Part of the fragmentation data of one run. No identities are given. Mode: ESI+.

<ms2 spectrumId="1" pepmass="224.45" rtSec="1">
<MZ>80.9463 93.0527 97.0561 107.0884 109.1266 114.0156 119.0902 125.1295 125.8931 140.1361 142.1284 154.0980 157.0919 164.1511 164.9266 168.0198 173.1866 179.0150 183.0918 192.0446 196.1352 197.0549 200.0817 200.8685 201.8103 206.0270 207.0158 210.1257</MZ>
<rel_int>26 16 55 13 26 19 14 66 30 16 24 12 20 17 12 33 14 18 12 16 16 12 26 100 12 35 74 15</rel_int>
</ms2>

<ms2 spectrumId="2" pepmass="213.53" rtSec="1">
<MZ>82.9194 85.9524 88.0478 94.9689 97.1222 101.9878 119.0362 120.9494 148.9761 151.1516 152.9747 154.1709 157.0785 157.8269 167.1407 168.0212 170.1387 176.0516 177.1365 181.2179 181.8372 184.1435 185.1134 185.8544 191.0000 195.1954 196.2059 201.8446</MZ>
<rel_int>5 3 7 11 7 15 8 5 4 5 3 4 4 7 3 9 6 8 54 20 5 10 16 10 10 100 31 18</rel_int>
</ms2>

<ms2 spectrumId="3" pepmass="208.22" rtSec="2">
<MZ>78.9331 80.9928 93.1013 96.9669 100.9920 107.0343 111.0771 111.8552 131.1504 135.8790 139.9908 146.0399 148.1302 149.0415 152.1184 162.1190 163.1511 165.9849 176.0757 177.8916 178.8607 180.0245 181.1360 185.0746 190.0806 191.1015 202.8255 205.9098</MZ>
<rel_int>3 11 4 8 4 4 10 9 6 8 25 5 48 13 22 46 22 21 25 3 6 84 14 24 100 24 5 8</rel_int>
</ms2>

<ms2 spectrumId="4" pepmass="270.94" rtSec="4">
<MZ>134.1346 158.1635 159.1246 166.1481 183.0453 186.1613 199.9021 202.9862 211.0481 212.0849 212.9341 220.1905 225.1681 226.8844 229.7822 241.3023 248.0790 253.2018 254.0566 261.9772 264.2474 265.2706</MZ>
<rel_int>8 29 11 13 20 7 4 5 28 17 7 4 25 34 4 5 4 100 12 16 5 8</rel_int>
</ms2>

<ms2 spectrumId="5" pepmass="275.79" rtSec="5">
<MZ>89.0333 106.8833 123.1314 135.0654 160.8470 176.0941 183.8703 188.1823 194.0339 201.9220 213.0173 234.7798 238.9482 248.1897 249.1070 252.8040 257.2170 258.1951 262.1198</MZ>
<rel_int>11 20 18 21 43 67 10 61 16 63 51 43 34 73 8 22 86 100 18</rel_int>
</ms2>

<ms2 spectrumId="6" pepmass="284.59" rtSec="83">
<MZ>152.0687 179.8287 197.1469 207.8255 208.8663 225.9174 231.1616 235.0296 239.2703 241.1586 242.9428 244.1712 249.0165 255.2682 256.7400 259.8079 260.7291 261.9439 264.2346 266.2740 267.0823 269.9529 272.7027 275.7310 277.3338 280.0746 281.2280 282.3499</MZ>
<rel_int>5 4 8 4 7 10 6 100 10 4 5 4 5 27 23 10 92 10 4 17 9 63 21 4 6 3 24 6</rel_int>
</ms2>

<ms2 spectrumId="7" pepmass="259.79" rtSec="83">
<MZ>112.0821 112.9607 154.0333 160.0341 166.0190 170.9544 181.9337 183.0853 186.0841 189.0750 190.7710 200.1368 201.1139 210.0852 214.0735 228.1486 230.9478 236.2203 236.9169 238.1955 241.1890 242.0461 243.9357 247.0484 250.2799 251.0705 256.1468 257.1124</MZ>
<rel_int>60 4 4 25 4 6 3 8 5 5 3 12 30 4 100 4 6 8 20 4 12 18 8 4 5 3 10 3</rel_int>
</ms2>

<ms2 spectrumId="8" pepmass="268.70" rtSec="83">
<MZ>135.9447 137.1084 191.8811 196.9932 208.8292 212.9745 230.8630 233.0080 239.9814 240.8786 244.1444 244.9949 245.8750 250.1766 251.1321 252.1359 253.2884 254.2291 254.8367 259.8385 260.8602 265.3349 266.1181</MZ>
<rel_int>100 11 2 3 6 56 3 3 5 4 6 16 96 9 12 2 4 3 6 3 4 10 3</rel_int>
</ms2>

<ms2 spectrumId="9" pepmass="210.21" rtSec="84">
<MZ>123.8618 125.9795 140.0900 149.9963 150.9902 152.0199 152.8371 153.9872 162.9948 163.8250 165.0424 168.8004 173.9510 177.9296 181.1698 181.9777 186.9404 196.9688 198.2211 199.8432 200.8155 201.8455 203.1414 204.1771 204.8264 206.0097 207.1628</MZ>
<rel_int>3 2 5 7 3 3 2 5 3 4 5 3 6 3 3 5 31 5 11 7 9 3 5 15 100 12 10</rel_int>
</ms2>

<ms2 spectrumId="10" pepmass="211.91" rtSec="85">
<MZ>109.0775 113.0863 118.1205 135.8972 153.1776 154.0778 162.1712 169.9772 170.8198 175.8410 177.9438 180.0128 184.0134 186.1329 187.8382 191.1198 193.8976 198.1339 199.9216 201.1942 202.0120 206.8599</MZ>
<rel_int>11 21 27 62 21 9 17 54 7 26 21 10 50 13 10 21 100 15 13 45 82 27</rel_int>
</ms2>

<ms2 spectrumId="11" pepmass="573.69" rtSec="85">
<MZ>347.0336 365.1457 406.8835 411.0795 447.5171 488.5378 506.5402 513.9772 517.4455 520.6544 526.1861 526.9088 528.5186 531.2448 542.3989 544.8575 550.2159 554.6249 555.3096 562.9463 564.3604 565.1440 565.7809 567.2618</MZ>
<rel_int>2 51 16 2 2 3 2 4 1 2 14 100 1 1 2 5 2 2 3 2 2 1 1 3</rel_int>
</ms2>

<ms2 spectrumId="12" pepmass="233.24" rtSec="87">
<MZ>73.9081 99.9819 102.0670 102.9678 112.1073 128.0445 130.0312 131.9848 143.1156 146.0341 171.1051 174.0846 187.1561 189.0745 191.1668 209.9746 215.2007 227.7689</MZ>
<rel_int>3 4 9 1 2 2 5 4 1 16 19 2 100 96 2 5 21 4</rel_int>
</ms2>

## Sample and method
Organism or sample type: Hyalidium penicilliforme
Mass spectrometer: LTQ Advantage Max spectrometer
Study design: Cyanobacterial strains identified as Hyalidium penicilliforme were profiled by mass spectrometry, apparently for molecular networking.
Method: LTQ Advantage Max
Title: Cyanobacteria, Hyalidium penicilliforme
Accession: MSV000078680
